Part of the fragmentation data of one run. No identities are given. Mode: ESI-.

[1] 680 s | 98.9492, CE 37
98.9493, int 100.0
82.9544, int 4.3

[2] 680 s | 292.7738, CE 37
126.9053, int 100.0
292.7739, int 41.1
238.8214, int 3.7
55.9049, int 3.4

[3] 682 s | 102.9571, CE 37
59.0138, int 100.0
65.3915, int 3.6
71.8246, int 3.2
79.5304, int 2.9

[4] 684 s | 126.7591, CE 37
126.9054, int 100.0

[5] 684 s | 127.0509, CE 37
126.9053, int 100.0

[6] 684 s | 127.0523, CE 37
126.9054, int 100.0
127.0491, int 0.7

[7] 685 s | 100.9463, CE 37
100.9464, int 100.0
84.9514, int 4.2

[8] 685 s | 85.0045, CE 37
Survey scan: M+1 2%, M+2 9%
85.0047, int 100.0
71.9124, int 18.8
69.6060, int 13.0
51.9959, int 10.9

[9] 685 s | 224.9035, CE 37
126.9052, int 100.0
224.9033, int 2.3
167.0215, int 1.6
205.7575, int 1.4

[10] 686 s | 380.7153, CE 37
126.9054, int 100.0
380.7155, int 12.0

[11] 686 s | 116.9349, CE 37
116.9349, int 100.0
73.0296, int 46.6

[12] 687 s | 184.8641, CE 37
126.9054, int 100.0
184.8642, int 39.1
114.5847, int 2.4
68.2544, int 2.4
87.7126, int 2.3
95.4370, int 2.3
157.4261, int 2.2
51.3670, int 2.2
98.2495, int 2.2
54.5715, int 2.1
99.1035, int 2.0
130.4083, int 2.0

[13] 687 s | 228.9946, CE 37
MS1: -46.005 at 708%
72.4290, int 100.0
139.2572, int 61.0
60.5660, int 60.6
98.2745, int 59.0
64.3070, int 56.8
65.7283, int 56.4
120.2523, int 56.4
227.0453, int 53.0
151.2493, int 52.5
96.6419, int 50.7
103.3665, int 49.8
60.0457, int 48.3

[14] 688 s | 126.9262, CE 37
126.9054, int 100.0
127.0498, int 1.3

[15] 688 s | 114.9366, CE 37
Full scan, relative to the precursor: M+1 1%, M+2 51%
114.9365, int 100.0
59.4375, int 2.1
55.1346, int 1.6

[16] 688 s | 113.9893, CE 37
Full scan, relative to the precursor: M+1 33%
79.8703, int 100.0
62.5419, int 95.5
86.2177, int 87.5
59.9997, int 83.3
78.3418, int 82.8

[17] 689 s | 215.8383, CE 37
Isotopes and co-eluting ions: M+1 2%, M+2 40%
215.8383, int 100.0
126.9054, int 50.3
71.7321, int 4.0
58.6116, int 1.7
71.7288, int 1.6
63.9769, int 1.5
120.4414, int 1.5
97.4760, int 1.4

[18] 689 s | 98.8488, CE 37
82.9544, int 100.0

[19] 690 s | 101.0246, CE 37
84.9514, int 100.0

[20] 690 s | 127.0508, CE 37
126.9054, int 100.0
127.0498, int 0.5

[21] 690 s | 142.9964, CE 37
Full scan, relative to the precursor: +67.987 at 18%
75.0090, int 100.0
117.4526, int 10.3
126.8962, int 10.3
87.2789, int 9.7
59.1145, int 9.7
90.1579, int 9.6

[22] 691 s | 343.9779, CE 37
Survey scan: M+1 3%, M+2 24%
98.9494, int 100.0
71.3670, int 29.9
259.5138, int 6.7
126.9049, int 6.2
129.8748, int 5.6
159.7209, int 5.6
67.1254, int 5.5

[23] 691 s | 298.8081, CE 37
126.9055, int 100.0
72.4472, int 50.9
76.9953, int 29.1
83.6458, int 27.9
84.1269, int 27.6
50.0491, int 24.2

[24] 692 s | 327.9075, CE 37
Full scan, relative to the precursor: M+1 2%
126.9053, int 100.0
254.8187, int 1.0

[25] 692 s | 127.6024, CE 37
72.8526, int 100.0
65.5051, int 79.0
89.1658, int 71.7
68.3718, int 70.9
58.3798, int 69.5
104.6962, int 67.9

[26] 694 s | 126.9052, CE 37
126.9053, int 100.0

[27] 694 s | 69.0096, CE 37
69.0095, int 100.0
54.3442, int 44.5
57.2902, int 43.1

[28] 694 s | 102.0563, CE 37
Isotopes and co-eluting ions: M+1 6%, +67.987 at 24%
102.0564, int 100.0
71.0918, int 37.7

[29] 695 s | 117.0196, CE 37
73.0296, int 100.0
117.0205, int 27.6

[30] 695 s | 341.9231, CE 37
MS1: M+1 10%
126.9053, int 100.0
72.4402, int 5.9
299.9530, int 3.4
54.7182, int 3.2
247.9499, int 3.0
74.1544, int 2.9
241.6797, int 2.8
75.6335, int 2.7
52.5041, int 2.7
167.4579, int 2.6
153.4987, int 2.5

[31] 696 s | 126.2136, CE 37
126.2171, int 100.0
94.5210, int 56.3
64.4719, int 49.7

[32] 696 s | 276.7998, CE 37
126.9052, int 100.0
276.8000, int 82.2

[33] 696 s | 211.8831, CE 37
126.9054, int 100.0
211.8834, int 12.5
137.9424, int 3.3
176.6561, int 2.6

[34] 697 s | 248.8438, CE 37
98.9494, int 100.0
248.8442, int 14.3
126.9055, int 10.0
112.9861, int 4.7

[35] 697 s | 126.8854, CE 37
126.9054, int 100.0

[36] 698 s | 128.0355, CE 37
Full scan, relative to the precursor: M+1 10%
128.0357, int 100.0
72.4262, int 15.0
69.6050, int 8.9
52.0207, int 8.7
72.4299, int 8.7
64.4875, int 8.4
84.6966, int 8.2

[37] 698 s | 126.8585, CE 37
126.9053, int 100.0
127.0481, int 0.6

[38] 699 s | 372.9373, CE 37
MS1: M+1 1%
126.9053, int 100.0
71.0878, int 7.1
188.0755, int 1.6
367.7982, int 1.6
136.0241, int 1.4
154.1711, int 1.4
365.4357, int 1.4
63.0157, int 1.3

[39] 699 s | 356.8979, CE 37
126.9054, int 100.0
72.4313, int 3.8
280.3289, int 3.1
60.1536, int 3.1
89.4766, int 2.9
90.6756, int 2.9
162.1709, int 2.7

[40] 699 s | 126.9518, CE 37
126.9053, int 100.0

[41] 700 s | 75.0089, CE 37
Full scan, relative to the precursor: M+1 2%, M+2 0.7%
75.0089, int 100.0
72.9932, int 7.7

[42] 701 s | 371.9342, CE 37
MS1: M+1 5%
126.9054, int 100.0

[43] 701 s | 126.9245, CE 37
126.9054, int 100.0
127.0491, int 0.7

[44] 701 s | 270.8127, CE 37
126.9054, int 100.0
270.8130, int 1.4

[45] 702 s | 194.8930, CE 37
126.9054, int 100.0
194.8935, int 4.1
75.0091, int 1.2

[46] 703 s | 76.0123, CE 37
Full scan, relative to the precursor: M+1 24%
76.0122, int 100.0
76.0084, int 14.5

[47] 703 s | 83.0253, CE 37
83.0253, int 100.0
52.0438, int 4.6
70.1046, int 4.3

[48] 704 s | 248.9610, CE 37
98.9493, int 100.0
126.9054, int 10.1
112.9856, int 4.9

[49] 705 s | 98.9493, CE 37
98.9493, int 100.0
82.9544, int 4.3

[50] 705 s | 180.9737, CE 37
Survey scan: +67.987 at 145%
112.9859, int 100.0
59.0138, int 23.0
60.3551, int 17.7
125.7896, int 15.0
121.9293, int 14.8

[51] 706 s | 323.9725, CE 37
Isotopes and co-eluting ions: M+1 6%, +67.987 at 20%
126.9053, int 100.0
251.9517, int 2.2
244.1699, int 1.7
282.4722, int 1.6
237.6956, int 1.5
97.6476, int 1.4

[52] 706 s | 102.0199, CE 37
65.4423, int 100.0
97.1900, int 97.4
50.7210, int 92.7
83.4760, int 92.5
54.2208, int 89.7

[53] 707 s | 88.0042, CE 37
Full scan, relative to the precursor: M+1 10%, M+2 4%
72.5729, int 100.0
73.3267, int 54.5

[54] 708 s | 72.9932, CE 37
72.9933, int 100.0
67.6098, int 57.1

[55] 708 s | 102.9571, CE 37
59.0138, int 100.0
76.8783, int 3.8
60.9458, int 3.6
84.0851, int 3.5
99.8905, int 3.3

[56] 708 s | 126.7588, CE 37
126.9053, int 100.0

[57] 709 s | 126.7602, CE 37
126.9054, int 100.0
127.0480, int 0.7

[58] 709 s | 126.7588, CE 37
126.9055, int 100.0
127.0498, int 1.2

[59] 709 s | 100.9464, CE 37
100.9464, int 100.0
84.9515, int 4.2
57.0345, int 0.6

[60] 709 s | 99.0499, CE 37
82.9544, int 100.0
99.0502, int 19.5

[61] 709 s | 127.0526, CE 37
126.9054, int 100.0
127.0516, int 0.8

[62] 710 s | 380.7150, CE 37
126.9053, int 100.0
380.7154, int 13.9

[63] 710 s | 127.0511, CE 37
126.9053, int 100.0

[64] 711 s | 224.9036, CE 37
126.9053, int 100.0
88.5782, int 1.7
57.6665, int 1.6
108.4635, int 1.6
192.9138, int 1.6
58.3149, int 1.5
50.7904, int 1.5
68.6662, int 1.4

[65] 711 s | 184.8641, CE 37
126.9053, int 100.0
184.8643, int 41.3
72.6315, int 3.3
167.7696, int 2.8
66.5337, int 2.5
57.4581, int 1.6

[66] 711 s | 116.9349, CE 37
116.9349, int 100.0
73.0296, int 21.9
114.1399, int 3.9

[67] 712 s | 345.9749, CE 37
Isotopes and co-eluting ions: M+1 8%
100.9466, int 100.0
125.0188, int 59.0
216.0131, int 54.8
173.8095, int 53.6

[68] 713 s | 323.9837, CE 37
126.9054, int 100.0
72.3526, int 2.3
287.9284, int 1.9
233.9477, int 1.6
57.4927, int 1.4

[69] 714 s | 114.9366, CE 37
114.9365, int 100.0
72.0025, int 4.2
55.0414, int 2.2
76.3803, int 2.1
62.4846, int 2.0
73.4314, int 1.9
55.4138, int 1.9
90.2878, int 1.8

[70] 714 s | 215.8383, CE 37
215.8383, int 100.0
126.9054, int 46.6
72.4264, int 1.8
126.3638, int 1.7
130.6061, int 1.5
53.5493, int 1.4
71.3906, int 1.4
93.6253, int 1.4
178.1241, int 1.3
52.4634, int 1.3
56.3081, int 1.2

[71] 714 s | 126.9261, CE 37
126.9054, int 100.0
127.0504, int 0.5

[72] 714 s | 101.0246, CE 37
84.9514, int 100.0

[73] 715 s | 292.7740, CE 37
126.9055, int 100.0
292.7744, int 24.4
71.3034, int 23.9
177.5977, int 4.7
134.3235, int 4.5
74.6342, int 4.0

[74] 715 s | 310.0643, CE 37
131.0831, int 100.0
102.0563, int 82.1
170.0443, int 62.9
112.9859, int 57.9
174.0891, int 26.8
126.9055, int 26.7
242.0759, int 22.3
53.9621, int 15.1
124.0676, int 13.5
53.0254, int 13.0

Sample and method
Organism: Mus musculus
Acquired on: Thermo Q Exactive Plus Orbitrap
Sample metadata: material: primary hepatocytes; treatment: 5 mM glutamine resupply after glutamine-free medium; genotype: wild type; time: 60 min after glutamine; chromatography: Other; HILICpak VT50 2D column (150 mm x 2.0 mm, 5 µm particle size, Shodex, Japan)
Title: GLS2KO vs WT mouse hepatocytes
Accession: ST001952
